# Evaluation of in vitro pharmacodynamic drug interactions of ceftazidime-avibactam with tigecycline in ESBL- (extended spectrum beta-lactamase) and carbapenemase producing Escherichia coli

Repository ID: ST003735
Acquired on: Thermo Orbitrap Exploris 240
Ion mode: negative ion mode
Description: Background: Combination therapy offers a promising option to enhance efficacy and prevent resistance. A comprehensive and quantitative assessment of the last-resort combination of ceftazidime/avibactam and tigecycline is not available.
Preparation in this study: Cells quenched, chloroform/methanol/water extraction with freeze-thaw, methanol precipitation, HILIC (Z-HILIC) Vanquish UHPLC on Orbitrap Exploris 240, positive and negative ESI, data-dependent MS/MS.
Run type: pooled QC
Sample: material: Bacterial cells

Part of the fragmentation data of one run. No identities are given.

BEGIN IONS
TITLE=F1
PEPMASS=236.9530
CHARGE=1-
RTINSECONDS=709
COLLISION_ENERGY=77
116.9288 100
99.9258 32
100.9335 9
162.9163 8
59.0141 7
139.0019 5
121.0284 5
51.9570 4
END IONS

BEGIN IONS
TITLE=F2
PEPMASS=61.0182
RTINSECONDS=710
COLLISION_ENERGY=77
61.0182 100
END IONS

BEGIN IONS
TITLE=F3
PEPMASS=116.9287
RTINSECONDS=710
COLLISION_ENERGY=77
73.0296 100
116.9288 11
99.0089 10
99.9260 4
55.0190 1
END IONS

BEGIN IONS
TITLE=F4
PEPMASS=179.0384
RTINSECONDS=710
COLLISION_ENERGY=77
54.3928 100
75.4952 87
42.4048 87
END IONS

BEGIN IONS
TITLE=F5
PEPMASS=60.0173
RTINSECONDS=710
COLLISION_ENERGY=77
60.0173 100
END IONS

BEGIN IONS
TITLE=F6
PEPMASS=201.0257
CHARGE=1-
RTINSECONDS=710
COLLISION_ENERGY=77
59.0139 100
201.0266 7
157.0356 5
161.0892 4
END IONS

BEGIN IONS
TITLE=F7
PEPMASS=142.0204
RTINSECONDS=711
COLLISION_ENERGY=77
60.0173 100
59.0141 75
71.0944 19
96.7525 17
112.5191 17
46.7127 17
47.4801 16
78.4572 16
END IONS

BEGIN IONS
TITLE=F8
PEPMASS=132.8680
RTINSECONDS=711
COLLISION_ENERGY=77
132.8682 100
115.0040 14
69.9256 10
END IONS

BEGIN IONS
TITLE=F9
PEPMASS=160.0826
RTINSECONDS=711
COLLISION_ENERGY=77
98.0631 100
160.0828 97
143.0571 58
115.0905 41
116.0711 41
55.9364 33
114.9223 31
61.8894 31
115.9503 31
83.9969 30
END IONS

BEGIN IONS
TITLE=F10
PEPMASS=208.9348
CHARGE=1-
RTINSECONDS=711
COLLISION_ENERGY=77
74.2126 100
126.1241 97
55.2769 97
125.4500 94
119.6015 83
END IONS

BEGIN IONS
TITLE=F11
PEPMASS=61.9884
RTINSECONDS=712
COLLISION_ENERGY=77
61.9885 100
45.9935 6
END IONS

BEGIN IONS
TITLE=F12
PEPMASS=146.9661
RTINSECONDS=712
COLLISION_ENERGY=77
61.9885 100
45.9935 4
END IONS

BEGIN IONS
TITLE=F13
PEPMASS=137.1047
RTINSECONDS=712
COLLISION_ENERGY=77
137.1049 100
99.9263 29
END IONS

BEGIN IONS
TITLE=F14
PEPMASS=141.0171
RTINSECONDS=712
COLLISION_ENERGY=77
59.0139 100
141.0176 1
END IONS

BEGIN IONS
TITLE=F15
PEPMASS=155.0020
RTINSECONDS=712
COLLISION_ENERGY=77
58.5445 100
END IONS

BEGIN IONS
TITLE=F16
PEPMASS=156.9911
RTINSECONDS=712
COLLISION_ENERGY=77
59.0140 100
79.9995 7
136.8532 7
118.9587 7
END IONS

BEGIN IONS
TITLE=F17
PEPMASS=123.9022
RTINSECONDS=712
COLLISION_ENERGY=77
123.9022 100
71.4149 10
103.4281 10
48.3925 10
45.3881 10
54.5419 9
66.8133 9
END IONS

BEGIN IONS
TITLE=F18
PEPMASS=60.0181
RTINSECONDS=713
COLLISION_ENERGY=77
60.0173 100
59.0139 1
END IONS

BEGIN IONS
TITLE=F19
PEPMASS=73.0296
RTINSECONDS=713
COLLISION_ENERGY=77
73.0296 100
END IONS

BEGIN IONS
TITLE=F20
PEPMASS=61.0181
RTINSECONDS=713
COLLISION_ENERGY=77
61.0182 100
END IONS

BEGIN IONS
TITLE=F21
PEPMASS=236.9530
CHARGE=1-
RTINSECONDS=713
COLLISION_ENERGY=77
116.9286 100
99.9260 29
139.0019 21
159.9324 6
END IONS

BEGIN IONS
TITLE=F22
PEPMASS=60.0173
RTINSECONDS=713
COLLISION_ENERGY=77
60.0173 100
59.0139 1
END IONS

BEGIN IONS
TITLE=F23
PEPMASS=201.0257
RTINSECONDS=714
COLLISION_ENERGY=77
59.0139 100
201.0248 4
157.0366 4
63.3739 4
171.5703 4
59.2940 4
74.1106 3
157.7821 3
47.4773 3
END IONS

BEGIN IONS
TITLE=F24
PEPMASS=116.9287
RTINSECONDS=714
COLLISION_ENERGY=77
73.0296 100
99.0090 10
116.9288 3
55.0191 1
END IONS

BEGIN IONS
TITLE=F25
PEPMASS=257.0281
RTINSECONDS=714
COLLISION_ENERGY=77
117.0195 100
73.0299 39
241.3639 16
244.5546 14
123.3025 13
109.0116 12
END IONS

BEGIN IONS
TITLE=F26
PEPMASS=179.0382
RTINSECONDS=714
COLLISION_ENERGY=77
82.2427 100
45.1313 86
112.6813 80
85.6215 73
72.4039 73
END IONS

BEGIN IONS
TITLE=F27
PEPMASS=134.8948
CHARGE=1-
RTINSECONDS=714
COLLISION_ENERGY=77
134.8949 100
99.9259 13
END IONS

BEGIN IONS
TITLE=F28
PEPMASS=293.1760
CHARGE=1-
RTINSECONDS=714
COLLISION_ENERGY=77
221.1548 100
236.1056 48
220.1472 45
82.0510 9
END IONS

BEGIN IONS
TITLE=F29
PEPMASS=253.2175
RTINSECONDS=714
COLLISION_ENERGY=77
253.2181 100
95.9962 11
END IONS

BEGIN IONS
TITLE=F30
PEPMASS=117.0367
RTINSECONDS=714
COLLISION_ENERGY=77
73.0296 100
99.0090 9
55.0191 1
END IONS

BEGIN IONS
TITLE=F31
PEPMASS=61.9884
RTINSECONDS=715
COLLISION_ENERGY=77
61.9885 100
45.9935 7
END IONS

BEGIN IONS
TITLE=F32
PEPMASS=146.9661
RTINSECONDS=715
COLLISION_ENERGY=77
61.9885 100
45.9936 4
146.9661 1
END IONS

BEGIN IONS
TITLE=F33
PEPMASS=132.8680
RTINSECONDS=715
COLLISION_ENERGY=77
132.8681 100
97.9322 10
59.0140 8
48.9700 8
END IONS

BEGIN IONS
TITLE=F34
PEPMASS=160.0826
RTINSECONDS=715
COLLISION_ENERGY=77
160.0830 100
98.0630 75
44.4995 39
59.8703 37
63.7215 31
45.4936 31
143.0558 31
142.5320 29
END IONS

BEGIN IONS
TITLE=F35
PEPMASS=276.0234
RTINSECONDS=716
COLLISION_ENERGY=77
168.9932 100
94.1834 63
196.9988 59
122.5528 59
148.8797 55
126.6206 52
END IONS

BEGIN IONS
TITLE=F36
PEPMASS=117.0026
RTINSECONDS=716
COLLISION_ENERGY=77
73.0296 100
99.0090 10
55.0191 1
END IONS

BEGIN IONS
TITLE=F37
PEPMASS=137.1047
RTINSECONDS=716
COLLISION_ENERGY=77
137.1045 100
99.9260 21
113.9930 12
END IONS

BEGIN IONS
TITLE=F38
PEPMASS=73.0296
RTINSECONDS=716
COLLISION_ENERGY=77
73.0296 100
END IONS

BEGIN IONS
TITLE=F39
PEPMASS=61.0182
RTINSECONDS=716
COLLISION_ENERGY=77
61.0182 100
54.9961 1
END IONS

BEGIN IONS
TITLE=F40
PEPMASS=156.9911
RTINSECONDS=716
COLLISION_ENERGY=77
59.0139 100
68.2806 8
66.5773 7
107.4454 7
END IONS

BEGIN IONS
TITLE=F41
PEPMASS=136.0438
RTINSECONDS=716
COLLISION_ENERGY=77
91.0506 100
136.0437 41
119.0173 33
74.0240 17
100.9264 13
86.0014 8
120.9585 8
END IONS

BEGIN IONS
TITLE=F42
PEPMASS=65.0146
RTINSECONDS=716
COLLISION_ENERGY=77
65.0147 100
END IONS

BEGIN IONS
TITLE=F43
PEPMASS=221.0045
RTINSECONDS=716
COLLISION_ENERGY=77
139.0016 100
140.0552 13
56.0092 11
END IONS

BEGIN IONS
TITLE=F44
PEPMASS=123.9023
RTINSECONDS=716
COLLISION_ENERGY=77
123.9023 100
48.3303 9
54.7061 9
74.1152 8
62.0101 8
93.3648 8
END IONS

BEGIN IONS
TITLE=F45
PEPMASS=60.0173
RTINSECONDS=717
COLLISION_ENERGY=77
60.0173 100
59.0140 1
END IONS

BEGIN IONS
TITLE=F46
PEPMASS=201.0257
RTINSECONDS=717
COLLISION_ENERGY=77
59.0139 100
51.3836 5
157.0367 4
116.5952 4
74.1383 4
196.3108 4
133.4708 4
END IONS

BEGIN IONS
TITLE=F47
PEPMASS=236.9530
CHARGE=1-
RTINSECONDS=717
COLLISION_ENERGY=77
116.9289 100
99.9257 46
139.0016 26
73.0248 9
63.0501 8
END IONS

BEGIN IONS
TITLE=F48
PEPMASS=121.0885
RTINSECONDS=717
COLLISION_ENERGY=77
121.0890 100
116.9376 19
84.8254 18
END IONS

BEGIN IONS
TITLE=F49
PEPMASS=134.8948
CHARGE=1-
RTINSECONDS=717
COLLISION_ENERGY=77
134.8949 100
99.9260 13
89.1008 1
END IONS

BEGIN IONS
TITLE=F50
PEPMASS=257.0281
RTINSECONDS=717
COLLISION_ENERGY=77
117.0195 100
73.0297 31
99.0089 6
139.8341 4
END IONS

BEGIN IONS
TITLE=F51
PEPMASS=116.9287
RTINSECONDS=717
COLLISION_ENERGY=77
73.0296 100
99.0089 10
116.9288 1
55.0190 1
END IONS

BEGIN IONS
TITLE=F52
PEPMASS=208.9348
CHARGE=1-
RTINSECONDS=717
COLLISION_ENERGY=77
106.5522 100
83.9560 83
62.0775 82
END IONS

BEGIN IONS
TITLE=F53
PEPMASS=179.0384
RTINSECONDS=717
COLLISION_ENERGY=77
86.1198 100
48.3962 83
48.0677 81
41.1522 81
64.1332 78
END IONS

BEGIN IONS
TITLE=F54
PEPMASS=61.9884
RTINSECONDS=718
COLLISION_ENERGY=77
61.9885 100
45.9935 8
END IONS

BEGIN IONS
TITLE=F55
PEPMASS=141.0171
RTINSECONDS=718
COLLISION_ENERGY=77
59.0139 100
141.0172 1
END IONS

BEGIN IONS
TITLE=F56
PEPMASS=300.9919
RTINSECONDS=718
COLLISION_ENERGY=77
139.0016 100
300.9923 48
103.8835 15
67.0981 14
55.9078 14
95.0305 13
END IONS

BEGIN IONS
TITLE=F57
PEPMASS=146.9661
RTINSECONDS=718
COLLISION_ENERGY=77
61.9885 100
45.9936 3
END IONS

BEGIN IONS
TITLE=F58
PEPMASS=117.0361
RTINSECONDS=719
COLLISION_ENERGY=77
73.0296 100
99.0090 10
55.0189 1
END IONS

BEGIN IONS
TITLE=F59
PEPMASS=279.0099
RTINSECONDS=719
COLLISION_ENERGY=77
117.0197 100
73.0297 31
176.7660 11
56.3957 10
95.0248 10
60.3038 10
83.6351 9
END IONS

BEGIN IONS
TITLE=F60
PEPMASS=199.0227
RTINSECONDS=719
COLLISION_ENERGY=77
117.0196 100
155.0205 52
173.0309 49
73.0297 44
48.9363 39
87.1092 35
48.0555 31
END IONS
